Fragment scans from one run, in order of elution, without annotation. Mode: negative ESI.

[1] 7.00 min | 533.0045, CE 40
[77.8878, 20] [78.9582, 76] [146.9228, 38] [153.0458, 20] [222.8278, 46] [222.8498, 29] [267.1966, 100] [267.2308, 42] [268.2014, 34] [269.2129, 21] [288.9899, 65] [290.9865, 30] [296.2677, 33] [302.9852, 25] [308.9973, 34] [326.9915, 24] [340.9856, 32] [349.0071, 29] [376.9833, 22] [408.9900, 26] [412.9889, 45] [432.9955, 34] [452.9836, 43] [464.2388, 41] [465.2428, 29] [466.2541, 23] [472.9882, 46] [492.9874, 28] [513.0128, 25]

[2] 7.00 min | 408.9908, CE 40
[75.9299, 5] [78.9579, 8] [92.9946, 7] [98.9351, 5] [108.8561, 5] [148.1592, 6] [209.1402, 5] [220.8980, 29] [241.1806, 9] [252.9891, 5] [288.9893, 6] [290.9870, 10] [300.9900, 14] [302.9870, 22] [304.9823, 8] [308.9875, 5] [318.9816, 9] [320.9953, 9] [328.9954, 10] [340.9843, 24] [341.1796, 6] [348.9935, 20] [368.9741, 39] [380.9881, 5] [388.9810, 41] [408.9876, 100]

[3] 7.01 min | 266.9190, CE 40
[56.0854, 3] [79.9561, 4] [100.9321, 12] [115.9196, 50] [116.9950, 7] [119.0493, 14] [130.9431, 39] [130.9903, 3] [132.9210, 4] [136.0157, 7] [145.0638, 13] [176.9943, 3] [178.9909, 10] [198.9972, 5] [206.9861, 7] [216.9883, 18] [217.9281, 29] [217.9543, 6] [218.9856, 4] [223.1125, 100] [226.9931, 18] [239.1869, 3] [247.0004, 21]

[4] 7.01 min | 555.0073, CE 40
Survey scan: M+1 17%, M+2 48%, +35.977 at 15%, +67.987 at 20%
[60.9861, 9] [68.9945, 8] [86.9853, 9] [92.9947, 7] [108.9901, 7] [112.9844, 22] [217.8148, 100] [264.9904, 12] [302.9873, 10] [338.9852, 10] [340.9844, 16] [351.1780, 9] [386.9883, 10] [390.9821, 32] [408.9900, 8] [410.9875, 11] [426.9836, 9] [454.9875, 11] [474.9906, 9] [494.9947, 13] [514.9949, 10] [535.0021, 16]

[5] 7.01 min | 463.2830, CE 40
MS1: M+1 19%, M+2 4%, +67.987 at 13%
[78.9580, 7] [110.9840, 4] [167.0107, 3] [218.1644, 4] [218.1913, 9] [267.1972, 13] [295.2639, 100] [382.9927, 3] [402.9857, 6] [422.9961, 4] [442.9814, 6] [463.2831, 24]

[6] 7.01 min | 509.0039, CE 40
[62.9974, 10] [78.9581, 20] [108.9905, 10] [146.9605, 19] [152.9953, 22] [155.1074, 10] [174.9559, 35] [185.9780, 8] [214.2708, 8] [217.8762, 100] [269.2119, 45] [270.2168, 14] [284.9763, 15] [286.9738, 15] [290.9878, 10] [292.9851, 12] [300.9930, 9] [302.9864, 10] [304.9148, 38] [314.9896, 20] [338.9825, 10] [342.9809, 13] [354.9124, 10] [388.9862, 10] [408.9926, 15] [428.9851, 20] [448.9874, 15] [468.9933, 26] [489.0002, 28] [509.0059, 60]

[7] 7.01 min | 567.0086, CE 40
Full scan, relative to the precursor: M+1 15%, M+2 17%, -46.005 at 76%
[68.9945, 17] [78.9580, 30] [92.9946, 17] [133.0658, 14] [152.9950, 22] [158.9770, 37] [164.9283, 17] [226.9655, 18] [264.9899, 27] [268.9412, 19] [270.9195, 20] [284.9713, 24] [302.9862, 16] [334.9941, 26] [344.9421, 38] [355.0030, 15] [400.9884, 18] [402.9284, 20] [402.9827, 42] [418.9621, 28] [442.9886, 26] [466.9859, 22] [476.1648, 19] [486.9993, 28] [506.9921, 18] [547.0057, 30] [567.0003, 100]

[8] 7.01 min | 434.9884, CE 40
[78.9578, 7] [110.9840, 6] [167.0108, 5] [185.0209, 4] [267.1966, 100] [267.2325, 26] [414.9819, 4] [434.9892, 7]

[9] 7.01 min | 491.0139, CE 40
[60.0205, 8] [78.9578, 25] [112.9842, 13] [152.9947, 37] [187.9683, 8] [218.0796, 100] [262.9936, 12] [276.9889, 10] [278.9864, 12] [314.9861, 16] [362.9860, 13] [364.9857, 24] [366.9811, 19] [386.9860, 9] [390.9917, 11] [402.9829, 15] [410.9928, 25] [430.9939, 19] [450.9919, 27] [470.9943, 32]

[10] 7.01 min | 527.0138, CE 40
[78.9579, 31] [109.0744, 23] [288.9896, 35] [294.8206, 27] [296.9923, 25] [302.9860, 44] [350.9872, 40] [358.9900, 24] [376.9840, 32] [406.9966, 30] [426.9851, 82] [442.9814, 25] [446.9936, 41] [466.9914, 47] [486.9968, 79] [507.0025, 48] [527.0067, 100]

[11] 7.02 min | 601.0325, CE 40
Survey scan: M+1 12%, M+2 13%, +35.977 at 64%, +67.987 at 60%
[53.0220, 15] [56.9964, 16] [78.9579, 24] [89.9963, 16] [90.9324, 25] [152.9951, 17] [187.0149, 16] [192.9284, 21] [219.0465, 26] [219.0726, 100] [269.2157, 21] [326.9864, 29] [373.0163, 17] [376.9846, 37] [390.9815, 23] [396.9923, 46] [416.9975, 34] [437.0029, 27]

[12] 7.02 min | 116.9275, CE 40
[99.9246, 18] [100.9248, 2] [116.9277, 100]

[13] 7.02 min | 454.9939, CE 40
[78.9580, 19] [94.9308, 10] [112.9847, 30] [130.0542, 10] [158.8485, 10] [211.8566, 11] [227.2007, 23] [229.1341, 12] [240.9875, 15] [241.0934, 10] [276.9913, 11] [287.2216, 21] [288.9914, 10] [290.9858, 43] [310.9931, 21] [326.9858, 37] [328.9845, 21] [331.0005, 16] [338.9862, 15] [351.0049, 14] [354.9816, 23] [364.9820, 23] [374.9901, 40] [394.9935, 45] [414.9896, 48] [434.9877, 67] [440.8813, 11] [454.9910, 100]

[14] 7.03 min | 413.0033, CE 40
[78.9576, 12] [126.9849, 11] [136.1405, 10] [178.9922, 12] [192.9895, 11] [216.9875, 12] [221.8142, 33] [221.8401, 16] [228.9883, 19] [240.9882, 18] [256.9836, 16] [264.9877, 24] [276.9884, 17] [278.9863, 17] [296.9972, 12] [302.9854, 27] [304.9857, 25] [306.9810, 23] [312.9917, 21] [324.9941, 13] [326.9872, 18] [332.9959, 30] [352.9803, 100] [364.9827, 18] [372.9903, 92] [392.9896, 83] [393.9998, 12]

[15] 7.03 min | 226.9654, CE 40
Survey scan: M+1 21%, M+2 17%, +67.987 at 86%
[55.0785, 5] [70.9974, 8] [85.9750, 4] [86.9925, 11] [91.8972, 4] [92.9944, 9] [102.9874, 17] [114.9873, 19] [130.9825, 86] [140.9939, 11] [142.9913, 19] [158.9776, 100] [162.9976, 15] [178.9927, 10] [186.9994, 6] [197.9476, 5] [206.9856, 14] [218.0963, 17] [218.1234, 34]

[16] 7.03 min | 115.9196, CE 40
[99.9246, 41] [100.9247, 2] [115.9197, 100]

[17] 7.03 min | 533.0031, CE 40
[78.9577, 100] [90.0375, 25] [90.9318, 34] [115.9193, 49] [192.9271, 35] [267.1965, 55] [267.2321, 56] [268.2380, 34] [286.1534, 27] [288.9886, 38] [290.9847, 53] [296.2682, 62] [302.9894, 33] [308.9958, 49] [314.9914, 27] [318.9814, 29] [340.9830, 57] [380.8240, 26] [388.9781, 34] [408.9877, 40] [412.9898, 53] [428.9851, 31] [432.9829, 27] [452.9904, 89] [472.9933, 63] [492.9911, 44] [513.0130, 49] [533.0082, 98]

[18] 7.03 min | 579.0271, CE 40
[78.9576, 43] [102.9555, 80] [112.9847, 35] [132.9871, 14] [152.9946, 36] [205.1586, 37] [218.2154, 46] [218.2420, 100] [238.9310, 37] [240.9885, 15] [294.7880, 16] [298.3625, 16] [306.9169, 21] [307.1078, 35] [326.9869, 28] [346.9921, 22] [394.9917, 16] [414.9973, 14] [442.6685, 17] [443.0849, 43] [458.9843, 16] [539.0190, 23]

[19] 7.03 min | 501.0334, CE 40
[78.9578, 42] [150.1184, 27] [276.9897, 67] [284.9774, 32] [290.9875, 71] [314.9850, 35] [328.9809, 32] [332.9962, 45] [352.9851, 41] [364.9892, 44] [376.9844, 67] [380.9832, 40] [400.9845, 79] [420.9915, 91] [424.0475, 30] [440.9844, 100] [460.9910, 52] [480.9971, 93]

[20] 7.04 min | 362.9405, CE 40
[99.9246, 11] [114.9875, 21] [130.9824, 54] [140.9948, 10] [158.9772, 100] [190.9927, 8] [214.9915, 13] [218.1819, 88] [226.9669, 48] [226.9904, 11] [228.9890, 18] [256.9824, 9] [262.9910, 10] [266.9859, 15] [274.9956, 8] [283.0008, 14] [302.9835, 76] [312.9862, 9] [314.9875, 22] [322.9918, 74] [342.9875, 48]

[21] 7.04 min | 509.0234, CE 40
[53.9895, 12] [78.9581, 38] [112.9846, 20] [115.8984, 13] [119.0096, 14] [146.9604, 25] [152.9958, 24] [174.9549, 67] [204.9901, 13] [220.2450, 15] [252.9906, 14] [269.2123, 100] [270.2157, 20] [276.9892, 13] [292.1464, 14] [300.9896, 18] [304.9146, 45] [314.9849, 20] [320.9952, 18] [332.9984, 16] [344.9988, 14] [360.9942, 16] [364.3368, 13] [380.9832, 18] [383.0002, 14] [388.9841, 17] [404.9799, 13] [408.9972, 20] [425.0018, 19] [428.9890, 38] [448.9926, 15] [468.9881, 35] [488.9995, 40]

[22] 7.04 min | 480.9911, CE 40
[78.9578, 37] [152.9952, 34] [160.8742, 11] [163.0011, 10] [219.0110, 82] [248.9948, 10] [249.2015, 11] [253.2169, 54] [272.9951, 12] [283.2278, 100] [284.2305, 31] [290.9872, 13] [314.9866, 15] [326.9924, 14] [340.9818, 15] [352.9834, 18] [380.9918, 15] [389.9176, 12] [392.9781, 11] [400.9867, 17] [420.9919, 37] [440.9786, 49] [460.9974, 41] [480.9954, 87]

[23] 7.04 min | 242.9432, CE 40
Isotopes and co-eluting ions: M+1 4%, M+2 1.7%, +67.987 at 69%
[118.9651, 20] [146.9602, 77] [160.9758, 4] [174.9553, 100] [220.8537, 4]

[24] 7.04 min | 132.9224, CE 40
[100.9325, 6] [115.9195, 100] [116.9197, 9] [117.9172, 6] [132.9222, 12]

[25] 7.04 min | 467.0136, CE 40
[78.9579, 25] [140.0107, 9] [157.0861, 9] [196.0370, 13] [214.0475, 3] [219.0468, 13] [251.2019, 12] [252.2043, 5] [269.2121, 100] [270.2153, 34] [290.9864, 4] [338.9875, 6] [340.9834, 5] [406.9813, 5] [426.9821, 8] [446.9929, 4]

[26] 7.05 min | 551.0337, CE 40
[68.9945, 10] [77.9404, 9] [78.9579, 13] [86.9234, 9] [126.0286, 9] [127.1384, 8] [218.2552, 100] [269.7370, 11] [326.9877, 20] [346.9920, 28] [374.9926, 15] [382.9931, 10] [387.0027, 18] [407.0137, 14] [410.9944, 10] [430.9893, 12] [450.9845, 22] [478.0922, 11] [491.0071, 18] [510.9861, 13] [531.0090, 13]

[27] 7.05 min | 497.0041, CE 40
[78.9580, 28] [152.9951, 42] [155.1075, 9] [168.9921, 8] [171.1000, 11] [178.1062, 10] [251.2014, 21] [267.2338, 9] [269.2122, 100] [290.9854, 10] [302.9861, 14] [306.9886, 11] [320.9917, 11] [328.9866, 12] [332.9962, 10] [336.9926, 11] [340.9847, 13] [350.9864, 12] [352.9854, 18] [376.9838, 13] [390.9862, 18] [396.9966, 12] [408.9894, 10] [416.9902, 18] [436.9906, 26] [456.9892, 29] [477.0007, 30]

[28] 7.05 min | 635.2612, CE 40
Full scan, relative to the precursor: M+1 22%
[78.9578, 100] [152.9946, 67] [158.9789, 6] [171.0053, 43] [217.9466, 44] [217.9734, 23] [253.8469, 6] [339.2746, 6] [398.9869, 8] [407.2203, 20] [522.8777, 6] [635.2585, 32]

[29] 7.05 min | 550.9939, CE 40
[67.0025, 29] [78.9579, 45] [95.0285, 31] [112.9845, 34] [217.9262, 58] [217.9654, 99] [224.8094, 36] [224.8317, 37] [290.9869, 58] [315.2527, 41] [326.9859, 100] [338.9870, 38] [340.9872, 51] [343.6968, 28] [346.9903, 68] [364.9882, 47] [366.9975, 90] [376.9891, 33] [387.0052, 42] [470.9922, 56] [490.9915, 70] [510.9984, 44] [531.0157, 53]

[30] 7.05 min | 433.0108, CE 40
[78.9581, 11] [221.0933, 22] [221.1192, 14] [240.9887, 15] [256.9821, 7] [264.9876, 6] [266.9619, 6] [268.9449, 35] [268.9778, 7] [276.9902, 12] [278.9854, 7] [284.9738, 100] [285.0074, 7] [288.9921, 10] [297.8993, 8] [302.9851, 10] [304.9848, 6] [306.9807, 13] [312.9903, 7] [324.9919, 9] [326.9877, 17] [328.9848, 11] [332.9945, 9] [352.9899, 28] [364.9832, 13] [372.9924, 28] [392.9848, 41] [412.9847, 35]

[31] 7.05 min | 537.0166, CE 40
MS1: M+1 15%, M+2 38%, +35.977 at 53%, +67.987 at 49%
[62.9406, 10] [68.9948, 12] [78.9581, 20] [112.9845, 23] [180.9719, 12] [217.8487, 100] [217.8756, 18] [248.9600, 17] [289.9950, 12] [302.9870, 16] [350.9910, 12] [352.9846, 33] [366.9882, 12] [372.9907, 20] [392.9998, 15] [416.9780, 14] [436.9891, 20] [456.9940, 12] [477.0047, 14] [497.0014, 23] [517.0071, 18]

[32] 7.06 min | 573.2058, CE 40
[57.0777, 5] [68.9946, 6] [78.9578, 12] [92.9937, 5] [158.0302, 5] [159.0223, 5] [164.9265, 11] [174.9559, 6] [219.1109, 16] [219.1379, 28] [232.9137, 6] [251.2009, 9] [269.1810, 10] [269.2121, 100] [276.9898, 7] [290.9852, 6] [392.9980, 7] [437.2299, 48] [492.9998, 5] [505.2205, 12] [512.9962, 6] [533.0020, 7] [547.7708, 5]

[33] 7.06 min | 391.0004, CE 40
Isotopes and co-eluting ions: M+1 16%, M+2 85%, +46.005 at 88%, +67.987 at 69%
[68.9944, 20] [219.8582, 57] [219.8842, 49] [221.1546, 74] [254.9861, 36] [264.9898, 27] [266.9871, 68] [286.9931, 26] [290.9350, 20] [300.9927, 19] [302.9846, 87] [304.9838, 54] [323.1008, 30] [330.9857, 73] [340.9841, 29] [350.9857, 98] [370.9886, 100]

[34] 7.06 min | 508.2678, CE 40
[62.9903, 5] [78.9578, 27] [112.9843, 7] [146.9610, 7] [152.9947, 35] [155.1069, 8] [164.1218, 7] [173.9822, 6] [218.1489, 12] [218.1903, 20] [224.8339, 11] [251.2016, 16] [269.2125, 100] [284.9757, 13] [285.9755, 12] [304.9154, 6] [508.2686, 90]

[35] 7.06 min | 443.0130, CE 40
[68.9948, 12] [78.9577, 74] [102.9557, 100] [112.9846, 31] [124.1036, 10] [205.1590, 61] [218.8092, 80] [238.9317, 42] [240.9894, 13] [250.9927, 10] [307.1079, 63] [314.9871, 38] [342.9802, 17] [354.9856, 11] [356.9838, 9] [362.9908, 32] [375.0967, 24] [382.9956, 32] [396.7186, 10] [402.9806, 73] [422.9832, 48]

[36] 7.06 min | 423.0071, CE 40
[78.9578, 55] [96.9683, 6] [112.9844, 8] [152.9949, 100] [171.0055, 4] [254.2218, 5] [255.2332, 8] [264.9892, 3] [266.9867, 5] [269.2124, 4] [278.9857, 6] [287.2217, 11] [298.9911, 4] [309.2048, 3] [314.9879, 7] [316.9837, 4] [342.9840, 8] [355.2094, 7] [362.9867, 11] [382.9933, 10] [402.9777, 12]

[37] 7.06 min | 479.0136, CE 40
[138.9095, 45] [180.0443, 19] [206.8977, 100] [219.7474, 37] [240.9884, 21] [256.9851, 18] [274.8858, 78] [281.2120, 46] [282.2154, 22] [283.2293, 31] [290.9855, 20] [302.9863, 31] [314.9885, 35] [342.8731, 32] [350.9898, 29] [352.9873, 41] [378.3409, 20] [378.9849, 36] [390.9893, 28] [398.9926, 39] [418.9848, 70] [438.9927, 59] [458.9958, 66]

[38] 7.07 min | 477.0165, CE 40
[218.7475, 59] [240.9881, 41] [264.9894, 51] [268.9833, 37] [302.9859, 41] [326.9876, 59] [336.9910, 29] [356.9998, 24] [368.9785, 29] [376.9875, 56] [388.9807, 31] [390.9819, 33] [396.9916, 83] [416.9805, 60] [436.9954, 91] [456.9988, 100]

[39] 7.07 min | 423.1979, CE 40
[78.9578, 62] [96.9688, 6] [112.9844, 5] [116.9272, 3] [152.9947, 100] [171.0060, 4] [218.8082, 7] [224.8259, 3] [255.2320, 9] [266.9875, 3] [276.9900, 4] [278.9860, 5] [287.2228, 7] [298.9932, 5] [309.2054, 4] [314.9867, 7] [342.9782, 10] [355.2104, 6] [362.9900, 7] [382.9929, 9] [402.9825, 14]

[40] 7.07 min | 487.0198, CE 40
[96.9589, 50] [231.9379, 27] [257.0250, 28] [302.9857, 73] [314.9869, 38] [322.9925, 64] [338.9850, 34] [340.9836, 43] [361.0021, 29] [363.0052, 30] [366.9827, 32] [386.9879, 71] [406.9900, 62] [426.9836, 54] [441.4863, 27] [446.9969, 100] [466.9952, 86]

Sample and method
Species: Edwardsiella tarda
Mass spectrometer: Agilent 6470A
Run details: treatment: exogenous L-arginine; time: 5 h; material: Bacterial cells; strain: ATCC 15947; medium: M9 minimal medium; sample source: Wild-type
Title: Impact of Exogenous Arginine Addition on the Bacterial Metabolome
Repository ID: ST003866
